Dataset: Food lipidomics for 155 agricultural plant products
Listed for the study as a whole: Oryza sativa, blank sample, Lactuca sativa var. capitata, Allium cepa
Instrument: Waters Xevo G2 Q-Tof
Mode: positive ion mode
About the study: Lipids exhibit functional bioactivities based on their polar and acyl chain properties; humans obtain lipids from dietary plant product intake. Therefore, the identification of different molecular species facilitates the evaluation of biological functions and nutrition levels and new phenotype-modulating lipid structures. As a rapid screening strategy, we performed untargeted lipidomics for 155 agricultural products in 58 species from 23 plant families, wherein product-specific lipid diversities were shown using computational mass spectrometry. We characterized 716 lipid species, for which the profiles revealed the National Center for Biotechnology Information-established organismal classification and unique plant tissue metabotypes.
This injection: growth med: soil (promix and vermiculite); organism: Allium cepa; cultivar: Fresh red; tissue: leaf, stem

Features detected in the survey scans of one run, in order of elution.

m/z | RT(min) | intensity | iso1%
1584.308 | 6.19 | 4.9e2 | -
715.521 | 6.19 | 3.4e2 | -
759.577 | 6.22 | 1.2e3 | 41
784.577 | 6.22 | 1.1e3 | -
855.659 | 6.22 | 6.8e2 | -
903.753 | 6.22 | 5.6e2 | -
118.086 | 6.22 | 3.2e2 | -
692.516 | 6.22 | 2.7e2 | -
690.501 | 6.24 | 9.8e2 | -
869.680 | 6.24 | 6.5e2 | -
191.180 | 6.24 | 5.2e2 | -
864.666 | 6.24 | 4.4e2 | -
871.824 | 6.27 | 1.1e3 | -
844.582 | 6.27 | 4.4e2 | -
430.377 | 6.29 | 7.6e2 | -
170.128 | 6.29 | 7.5e2 | -
611.547 | 6.29 | 4.6e2 | -
702.634 | 6.31 | 1.6e3 | -
637.557 | 6.31 | 1.6e3 | 59
190.957 | 6.31 | 1.1e3 | -
575.507 | 6.31 | 9.9e2 | -
685.598 | 6.31 | 6.4e2 | -
425.797 | 6.31 | 5.7e2 | -
760.609 | 6.31 | 4.6e2 | -
894.512 | 6.33 | 8.5e2 | -
569.551 | 6.33 | 6.8e2 | -
664.571 | 6.33 | 6.6e2 | -
575.489 | 6.33 | 6.3e2 | -
189.163 | 6.33 | 3.4e2 | -
165.092 | 6.36 | 1.4e3 | -
846.722 | 6.36 | 1.1e3 | -
391.285 | 6.36 | 1.0e3 | -
1460.953 | 6.36 | 9.9e2 | -
780.036 | 6.36 | 7.9e2 | -
738.481 | 6.36 | 7.2e2 | -
684.680 | 6.36 | 6.6e2 | -
1172.879 | 6.36 | 5.5e2 | -
783.532 | 6.36 | 2.5e2 | -
781.557 | 6.39 | 8.7e2 | -
535.419 | 6.39 | 7.9e2 | -
1461.976 | 6.39 | 7.9e2 | -
782.543 | 6.39 | 5.6e2 | -
188.960 | 6.39 | 5.5e2 | -
536.438 | 6.39 | 3.2e2 | -
271.242 | 6.40 | 1.3e3 | -
832.238 | 6.40 | 1.0e3 | -
757.560 | 6.40 | 4.6e2 | -
659.579 | 6.40 | 3.5e2 | -
747.594 | 6.42 | 6.8e2 | -
792.556 | 6.42 | 5.4e2 | -
392.775 | 6.42 | 3.5e2 | -
241.206 | 6.42 | 3.3e2 | -
780.047 | 6.45 | 8.4e2 | 46
535.410 | 6.45 | 4.0e2 | -
461.385 | 6.45 | 3.6e2 | -
845.596 | 6.45 | 2.6e2 | -
892.539 | 6.48 | 4.8e2 | -
635.576 | 6.48 | 3.8e2 | -
712.494 | 6.48 | 3.4e2 | -
414.300 | 6.48 | 3.0e2 | -
781.610 | 6.51 | 6.9e2 | -
781.644 | 6.51 | 5.6e2 | -
197.081 | 6.51 | 5.1e2 | -
279.158 | 6.51 | 4.0e2 | -
786.588 | 6.51 | 3.4e2 | -
392.292 | 6.51 | 3.3e2 | -
858.606 | 6.51 | 2.6e2 | -
190.958 | 6.55 | 6.5e2 | -
896.707 | 6.55 | 6.5e2 | 62
907.525 | 6.55 | 5.7e2 | -
893.724 | 6.55 | 4.8e2 | -
568.562 | 6.55 | 3.8e2 | -
383.327 | 6.57 | 1.0e3 | -
784.568 | 6.57 | 1.0e3 | -
1462.941 | 6.57 | 9.4e2 | -
716.532 | 6.57 | 4.8e2 | -
783.565 | 6.57 | 4.5e2 | -
726.699 | 6.57 | 4.1e2 | -
887.546 | 6.57 | 3.7e2 | -
710.485 | 6.57 | 3.1e2 | -
754.741 | 6.59 | 1.2e3 | -
884.712 | 6.59 | 1.1e3 | -
690.505 | 6.59 | 9.1e2 | -
465.468 | 6.59 | 8.0e2 | -
780.543 | 6.59 | 7.9e2 | -
853.683 | 6.59 | 3.6e2 | -
413.809 | 6.59 | 3.6e2 | -
699.701 | 6.59 | 3.4e2 | -
983.812 | 6.59 | 2.8e2 | -
149.932 | 6.60 | 8.8e2 | -
910.752 | 6.60 | 7.0e2 | -
783.658 | 6.60 | 6.0e2 | -
601.509 | 6.60 | 5.2e2 | -
715.512 | 6.60 | 3.5e2 | -
1465.940 | 6.60 | 2.9e2 | -
884.734 | 6.61 | 1.1e3 | -
858.745 | 6.61 | 5.5e2 | -
688.486 | 6.61 | 5.3e2 | -
609.523 | 6.61 | 4.6e2 | -
609.580 | 6.61 | 4.2e2 | -
866.704 | 6.61 | 3.9e2 | -
581.478 | 6.61 | 3.8e2 | -
694.659 | 6.61 | 2.8e2 | -
207.157 | 6.61 | 2.5e2 | -
338.340 | 6.62 | 5.7e2 | -
689.495 | 6.62 | 4.9e2 | -
705.675 | 6.62 | 4.0e2 | -
896.733 | 6.62 | 2.9e2 | -
756.565 | 6.63 | 5.5e2 | -
889.767 | 6.63 | 5.1e2 | -
781.559 | 6.63 | 4.9e2 | -
413.792 | 6.63 | 4.6e2 | -
279.156 | 6.63 | 3.8e2 | -
879.698 | 6.63 | 3.5e2 | -
1059.815 | 6.63 | 3.2e2 | -
149.023 | 6.64 | 9.6e2 | -
749.621 | 6.64 | 7.9e2 | -
1446.959 | 6.64 | 7.1e2 | 48
716.504 | 6.64 | 5.4e2 | -
982.812 | 6.64 | 4.6e2 | -
552.450 | 6.64 | 3.0e2 | -
241.199 | 6.65 | 5.6e2 | -
627.531 | 6.65 | 5.6e2 | -
392.282 | 6.65 | 4.8e2 | -
844.623 | 6.65 | 3.8e2 | -
867.690 | 6.65 | 3.7e2 | -
785.597 | 6.65 | 3.6e2 | -
756.541 | 6.65 | 3.2e2 | -
896.522 | 6.65 | 3.1e2 | -
427.380 | 6.65 | 2.9e2 | -
1468.921 | 6.65 | 2.6e2 | -
894.529 | 6.65 | 1.2e3 | -
844.746 | 6.65 | 1.1e3 | -
780.554 | 6.65 | 9.9e2 | -
760.575 | 6.65 | 7.3e2 | -
929.626 | 6.65 | 6.0e2 | -
880.619 | 6.65 | 5.3e2 | 83
118.087 | 6.65 | 3.5e2 | -
724.632 | 6.65 | 3.5e2 | -
271.244 | 6.65 | 3.4e2 | -
393.350 | 6.65 | 3.1e2 | -
1137.588 | 6.65 | 2.9e2 | -
758.578 | 6.66 | 1.4e3 | -
845.746 | 6.66 | 1.1e3 | -
888.748 | 6.66 | 8.6e2 | -
712.480 | 6.66 | 7.9e2 | -
885.747 | 6.66 | 6.0e2 | -
894.565 | 6.67 | 8.9e2 | -
632.574 | 6.67 | 6.4e2 | -
1058.826 | 6.67 | 5.9e2 | -
413.803 | 6.67 | 5.1e2 | -
714.511 | 6.67 | 4.5e2 | -
171.147 | 6.67 | 4.2e2 | -
781.541 | 6.67 | 3.3e2 | -
886.754 | 6.67 | 1.1e3 | -
982.829 | 6.67 | 6.6e2 | -
846.679 | 6.67 | 4.9e2 | -
697.683 | 6.67 | 4.7e2 | -
551.430 | 6.67 | 3.9e2 | -
207.161 | 6.67 | 3.2e2 | -
930.613 | 6.67 | 2.6e2 | -
929.790 | 6.68 | 5.3e2 | -
930.626 | 6.68 | 5.1e2 | -
888.775 | 6.68 | 4.2e2 | -
279.162 | 6.68 | 3.5e2 | -
782.571 | 6.69 | 1.3e3 | 39
690.495 | 6.69 | 7.4e2 | -
973.656 | 6.69 | 4.6e2 | 75
149.030 | 6.69 | 4.4e2 | -
870.696 | 6.69 | 1.4e3 | 48
872.729 | 6.69 | 7.5e2 | -
929.610 | 6.69 | 6.5e2 | -
956.516 | 6.69 | 6.3e2 | -
928.773 | 6.69 | 5.8e2 | -
397.379 | 6.69 | 4.2e2 | -
535.426 | 6.69 | 4.1e2 | -
167.032 | 6.69 | 3.8e2 | -
623.622 | 6.69 | 3.0e2 | -
828.636 | 6.69 | 2.9e2 | -
720.653 | 6.70 | 1.2e3 | -
887.740 | 6.70 | 9.6e2 | -
908.670 | 6.70 | 9.3e2 | -
714.497 | 6.70 | 7.6e2 | -
958.517 | 6.70 | 6.4e2 | -
479.760 | 6.70 | 5.9e2 | -
579.573 | 6.71 | 4.6e2 | -
887.556 | 6.71 | 4.6e2 | -
750.633 | 6.71 | 3.7e2 | -
827.696 | 6.71 | 3.6e2 | -
1445.942 | 6.72 | 4.6e2 | -
959.544 | 6.72 | 4.1e2 | -
908.526 | 6.72 | 4.0e2 | -
622.618 | 6.72 | 2.7e2 | -
565.556 | 6.73 | 1.3e3 | -
170.128 | 6.73 | 9.8e2 | -
782.556 | 6.73 | 8.2e2 | -
750.620 | 6.73 | 3.6e2 | -
700.648 | 6.74 | 1.4e3 | 51
721.650 | 6.74 | 1.0e3 | -
690.511 | 6.74 | 8.4e2 | -
1465.962 | 6.74 | 5.9e2 | -
171.152 | 6.74 | 5.5e2 | -
893.551 | 6.75 | 1.4e3 | -
582.589 | 6.75 | 6.8e2 | -
983.821 | 6.75 | 4.6e2 | -
601.516 | 6.75 | 4.0e2 | -
670.628 | 6.75 | 3.9e2 | -
844.613 | 6.75 | 3.8e2 | -
1137.569 | 6.75 | 2.9e2 | -
106.066 | 6.75 | 2.8e2 | -
149.025 | 6.77 | 6.5e2 | -
583.593 | 6.77 | 5.1e2 | -
473.470 | 6.77 | 4.9e2 | -
568.427 | 6.77 | 3.3e2 | -
807.536 | 6.78 | 1.5e3 | -
806.531 | 6.78 | 1.2e3 | -
901.965 | 6.78 | 7.7e2 | 70
749.609 | 6.78 | 7.6e2 | -
875.760 | 6.78 | 7.5e2 | -
190.956 | 6.78 | 6.7e2 | -
892.552 | 6.78 | 6.2e2 | -
134.059 | 6.78 | 4.6e2 | -
858.626 | 6.78 | 2.6e2 | -
886.753 | 6.80 | 1.4e3 | -
805.539 | 6.80 | 1.4e3 | -
698.659 | 6.80 | 1.3e3 | -
681.637 | 6.80 | 1.1e3 | -
749.621 | 6.80 | 1.1e3 | -
188.957 | 6.80 | 7.4e2 | -
436.484 | 6.80 | 4.4e2 | -
808.555 | 6.82 | 6.1e2 | -
766.657 | 6.82 | 5.6e2 | -
712.492 | 6.82 | 4.2e2 | -
740.711 | 6.82 | 3.1e2 | -
652.652 | 6.85 | 8.5e2 | -
907.263 | 6.85 | 5.9e2 | -
906.273 | 6.85 | 5.7e2 | -
887.762 | 6.86 | 7.7e2 | -
582.582 | 6.86 | 7.5e2 | -
1469.963 | 6.86 | 5.5e2 | -
747.618 | 6.86 | 4.4e2 | -
553.449 | 6.86 | 3.9e2 | -
536.447 | 6.86 | 3.6e2 | -
712.474 | 6.86 | 3.6e2 | -
767.634 | 6.86 | 3.0e2 | -
465.461 | 6.87 | 7.8e2 | -
716.510 | 6.87 | 7.1e2 | -
1034.824 | 6.87 | 6.3e2 | -
1469.942 | 6.87 | 5.3e2 | 102
895.534 | 6.87 | 4.8e2 | -
1009.796 | 6.87 | 4.1e2 | -
908.536 | 6.87 | 3.3e2 | -
782.567 | 6.88 | 1.3e3 | -
574.551 | 6.88 | 6.8e2 | -
756.565 | 6.88 | 4.5e2 | -
695.462 | 6.88 | 2.9e2 | -
485.765 | 6.89 | 1.5e3 | -
137.061 | 6.89 | 7.8e2 | -
868.654 | 6.89 | 5.7e2 | -
296.258 | 6.89 | 4.9e2 | -
781.554 | 6.89 | 4.2e2 | -
1447.965 | 6.90 | 1.4e3 | 76
970.530 | 6.90 | 1.3e3 | 61
812.642 | 6.90 | 6.8e2 | -
271.240 | 6.90 | 5.0e2 | -
887.596 | 6.90 | 5.0e2 | -
855.502 | 6.90 | 3.8e2 | -
723.661 | 6.90 | 2.7e2 | -
565.554 | 6.90 | 2.6e2 | -
586.558 | 6.91 | 1.0e3 | -
1010.853 | 6.91 | 9.1e2 | -
899.725 | 6.91 | 6.1e2 | -
553.437 | 6.91 | 5.8e2 | -
886.606 | 6.91 | 4.4e2 | -
786.576 | 6.91 | 2.9e2 | -
688.481 | 6.91 | 2.8e2 | -
844.610 | 6.91 | 2.8e2 | -
551.416 | 6.92 | 6.2e2 | -
873.572 | 6.93 | 1.5e3 | -
912.759 | 6.93 | 7.8e2 | 28
1010.828 | 6.93 | 7.7e2 | -
1469.913 | 6.93 | 6.6e2 | -
748.610 | 6.93 | 6.1e2 | -
552.430 | 6.93 | 5.6e2 | -
587.528 | 6.93 | 5.3e2 | -
865.730 | 6.93 | 4.0e2 | -
809.702 | 6.93 | 3.7e2 | -
975.812 | 6.93 | 3.7e2 | -
715.506 | 6.93 | 3.6e2 | -
579.559 | 6.93 | 3.2e2 | -
1448.948 | 6.94 | 1.2e3 | -
535.429 | 6.94 | 8.9e2 | -
728.691 | 6.94 | 5.7e2 | -
885.695 | 6.94 | 4.7e2 | -
971.547 | 6.94 | 3.2e2 | -
768.700 | 6.95 | 1.4e3 | 23
536.430 | 6.95 | 7.3e2 | -
573.477 | 6.95 | 3.8e2 | -
855.725 | 6.95 | 3.4e2 | -
586.533 | 6.95 | 1.3e3 | -
149.023 | 6.95 | 9.6e2 | -
170.128 | 6.95 | 8.2e2 | -
756.533 | 6.95 | 6.6e2 | -
899.739 | 6.95 | 6.3e2 | -
780.540 | 6.95 | 6.2e2 | -
602.559 | 6.95 | 5.8e2 | -
885.544 | 6.95 | 4.4e2 | -
167.034 | 6.95 | 4.2e2 | -
750.607 | 6.95 | 3.4e2 | -
844.634 | 6.95 | 3.2e2 | -
586.520 | 6.95 | 1.0e3 | -
610.616 | 6.95 | 6.2e2 | -
661.650 | 6.95 | 4.1e2 | -
118.086 | 6.95 | 3.6e2 | -
893.530 | 6.96 | 1.4e3 | -
190.958 | 6.96 | 8.7e2 | -
870.687 | 6.96 | 6.6e2 | -
675.612 | 6.96 | 3.9e2 | -
735.656 | 6.96 | 3.5e2 | -
575.489 | 6.96 | 3.0e2 | -
887.752 | 6.96 | 2.8e2 | -
847.295 | 6.96 | 1.1e3 | -
690.501 | 6.96 | 1.1e3 | -
553.431 | 6.96 | 4.9e2 | -
855.744 | 6.96 | 4.0e2 | -
129.105 | 6.96 | 3.8e2 | -
903.544 | 6.96 | 3.7e2 | -
622.609 | 6.96 | 3.4e2 | -
1462.981 | 6.97 | 1.2e3 | -
898.725 | 6.97 | 1.0e3 | 80
849.277 | 6.97 | 5.5e2 | -
1448.996 | 6.97 | 5.0e2 | -
1052.860 | 6.97 | 4.8e2 | -
594.580 | 6.97 | 4.6e2 | -
734.673 | 6.97 | 2.9e2 | -
609.617 | 6.97 | 9.2e2 | -
616.522 | 6.97 | 9.0e2 | -
745.513 | 6.97 | 8.2e2 | -
1011.849 | 6.97 | 6.7e2 | -
784.572 | 6.97 | 5.9e2 | -
714.661 | 6.97 | 5.8e2 | 69
1470.938 | 6.97 | 5.7e2 | -
856.753 | 6.97 | 4.2e2 | -
886.730 | 6.98 | 1.5e3 | -
873.556 | 6.98 | 8.1e2 | -
338.340 | 6.98 | 5.6e2 | -
691.511 | 6.98 | 3.1e2 | -
714.646 | 6.99 | 1.2e3 | -
756.554 | 6.99 | 6.8e2 | -
714.501 | 6.99 | 6.5e2 | -
907.506 | 6.99 | 3.9e2 | -
632.561 | 7.00 | 1.6e3 | 40
743.518 | 7.00 | 1.2e3 | -
217.194 | 7.00 | 4.1e2 | -
151.076 | 7.00 | 3.9e2 | -
633.609 | 7.00 | 2.9e2 | -
745.531 | 7.01 | 1.6e3 | -
191.178 | 7.01 | 6.7e2 | -
715.500 | 7.01 | 6.6e2 | 73
744.536 | 7.01 | 5.4e2 | -
392.283 | 7.01 | 5.3e2 | -
712.483 | 7.01 | 4.0e2 | -
687.631 | 7.01 | 3.4e2 | -
1442.024 | 7.01 | 2.6e2 | -
746.517 | 7.02 | 7.4e2 | -
149.133 | 7.02 | 6.7e2 | -
688.489 | 7.02 | 5.1e2 | -
259.246 | 7.02 | 3.3e2 | -
610.623 | 7.04 | 8.4e2 | -
942.641 | 7.04 | 6.8e2 | -
783.556 | 7.04 | 6.1e2 | -
617.539 | 7.04 | 5.9e2 | -
611.607 | 7.04 | 4.6e2 | -
750.706 | 7.04 | 3.6e2 | -
806.673 | 7.04 | 3.5e2 | -
1012.847 | 7.04 | 3.3e2 | -
999.392 | 7.04 | 3.0e2 | -
1471.020 | 7.04 | 2.8e2 | -
747.612 | 7.05 | 1.1e3 | -
633.591 | 7.05 | 6.9e2 | -
638.608 | 7.05 | 5.3e2 | -
724.710 | 7.05 | 4.8e2 | -
427.372 | 7.05 | 3.8e2 | -
889.762 | 7.07 | 1.3e3 | -
1011.864 | 7.07 | 8.0e2 | -
551.422 | 7.07 | 5.5e2 | -
912.759 | 7.07 | 4.7e2 | -
203.178 | 7.07 | 4.4e2 | -
171.150 | 7.07 | 4.4e2 | -
654.561 | 7.07 | 4.3e2 | -
1012.812 | 7.07 | 4.2e2 | -
864.708 | 7.07 | 3.6e2 | -
689.602 | 7.07 | 2.8e2 | -
900.730 | 7.07 | 2.5e2 | -
904.525 | 7.08 | 7.1e2 | -
599.496 | 7.08 | 6.6e2 | -
928.728 | 7.08 | 4.4e2 | -
895.531 | 7.08 | 4.0e2 | -
691.525 | 7.08 | 3.3e2 | -
828.652 | 7.08 | 2.9e2 | -
